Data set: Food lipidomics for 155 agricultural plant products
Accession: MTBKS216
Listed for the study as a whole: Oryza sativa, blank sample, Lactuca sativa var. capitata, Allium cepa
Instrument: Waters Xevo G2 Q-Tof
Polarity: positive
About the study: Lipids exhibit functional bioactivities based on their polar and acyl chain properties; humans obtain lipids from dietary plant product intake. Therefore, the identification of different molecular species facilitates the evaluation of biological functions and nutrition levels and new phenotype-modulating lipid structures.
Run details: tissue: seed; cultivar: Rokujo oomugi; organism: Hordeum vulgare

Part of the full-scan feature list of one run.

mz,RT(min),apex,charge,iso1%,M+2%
943.803,7.22,1.0e3,-,-,-
183.100,7.22,8.5e2,-,-,-
904.792,7.23,1.7e3,-,-,-
846.295,7.23,1.0e3,1,68,-
269.132,7.23,1.0e3,-,-,-
420.326,7.23,7.2e2,-,-,-
867.709,7.25,1.4e3,1,40,-
894.723,7.25,1.2e3,-,-,-
229.143,7.25,9.8e2,-,-,-
155.106,7.25,6.6e2,-,-,-
615.498,7.27,1.2e3,-,-,-
123.082,7.27,7.7e2,-,-,-
722.664,7.29,2.0e3,1,55,-
395.365,7.29,1.9e3,-,-,-
195.139,7.30,8.5e2,-,-,-
796.636,7.33,1.3e3,-,-,-
958.814,7.33,1.2e3,1,69,-
937.719,7.33,8.5e2,1,74,-
113.060,7.33,8.4e2,-,-,-
878.791,7.33,7.1e2,-,-,-
213.112,7.33,6.6e2,-,-,-
903.533,7.35,2.0e3,1,56,-
919.808,7.35,1.7e3,-,-,-
942.786,7.35,1.2e3,1,94,-
229.145,7.35,7.1e2,-,-,-
209.118,7.35,7.0e2,-,-,-
883.697,7.35,5.9e2,-,-,-
907.787,7.38,6.9e2,-,-,-
871.735,7.40,1.7e3,-,-,-
600.570,7.40,1.5e3,-,-,-
903.786,7.42,1.5e3,-,-,-
371.317,7.42,1.0e3,-,-,-
1004.845,7.42,9.6e2,-,-,-
1042.822,7.42,7.3e2,-,-,-
171.103,7.42,6.2e2,-,-,-
945.766,7.44,1.6e3,-,-,-
902.776,7.44,1.5e3,-,-,-
958.801,7.44,9.8e2,-,-,-
710.643,7.44,7.0e2,-,-,-
171.150,7.45,1.0e3,-,-,-
396.370,7.45,7.3e2,-,-,-
935.825,7.45,6.3e2,-,-,-
920.740,7.47,1.6e3,-,-,-
675.608,7.47,1.4e3,-,-,-
919.720,7.47,1.3e3,-,-,-
870.719,7.47,8.5e2,-,-,-
698.660,7.49,1.5e3,1,57,-
129.103,7.49,1.3e3,-,-,-
139.048,7.49,7.7e2,-,-,-
935.730,7.49,5.9e2,-,-,-
1067.807,7.51,1.4e3,1,83,-
764.678,7.51,8.2e2,1,52,-
934.828,7.52,1.3e3,-,-,-
857.761,7.52,9.8e2,1,53,-
420.326,7.52,9.5e2,-,-,-
197.119,7.52,8.2e2,-,-,-
715.589,7.52,6.4e2,-,-,-
913.732,7.52,5.9e2,-,-,-
139.113,7.52,5.9e2,-,-,-
933.810,7.54,1.4e3,1,64,31
898.754,7.54,1.3e3,-,-,-
591.497,7.54,9.2e2,-,-,-
213.115,7.54,8.8e2,-,-,-
167.109,7.54,7.0e2,-,-,-
199.172,7.54,6.4e2,-,-,-
153.093,7.54,6.3e2,-,-,-
944.773,7.55,1.7e3,-,-,-
169.087,7.55,1.3e3,-,-,-
399.351,7.55,8.8e2,-,-,-
1089.861,7.55,7.3e2,-,-,-
253.147,7.55,6.7e2,-,-,-
920.800,7.55,1.5e3,-,-,-
752.680,7.55,8.9e2,-,-,-
983.277,7.55,8.0e2,-,-,-
225.113,7.55,7.5e2,-,-,-
1108.919,7.55,7.5e2,-,-,-
895.730,7.55,7.0e2,-,-,-
151.096,7.56,8.6e2,-,-,-
195.121,7.56,7.6e2,-,-,-
921.819,7.56,5.9e2,-,-,-
871.686,7.57,8.3e2,-,-,-
271.149,7.57,7.9e2,-,-,-
241.147,7.57,6.7e2,-,-,-
115.078,7.57,6.2e2,-,-,-
980.273,7.58,1.4e3,-,-,-
1107.892,7.58,8.0e2,-,-,-
309.230,7.58,7.4e2,-,-,-
399.334,7.58,6.9e2,-,-,-
141.093,7.58,6.3e2,-,-,-
188.959,7.58,1.7e3,-,-,-
869.728,7.58,1.5e3,-,-,-
982.283,7.58,1.5e3,-,-,-
213.110,7.58,1.0e3,-,-,-
706.604,7.58,9.1e2,1,52,-
171.103,7.58,8.0e2,-,-,-
239.129,7.58,7.9e2,-,-,-
923.768,7.58,7.7e2,-,-,-
960.821,7.58,6.9e2,-,-,-
185.113,7.58,6.2e2,-,-,-
193.143,7.59,1.3e3,-,-,-
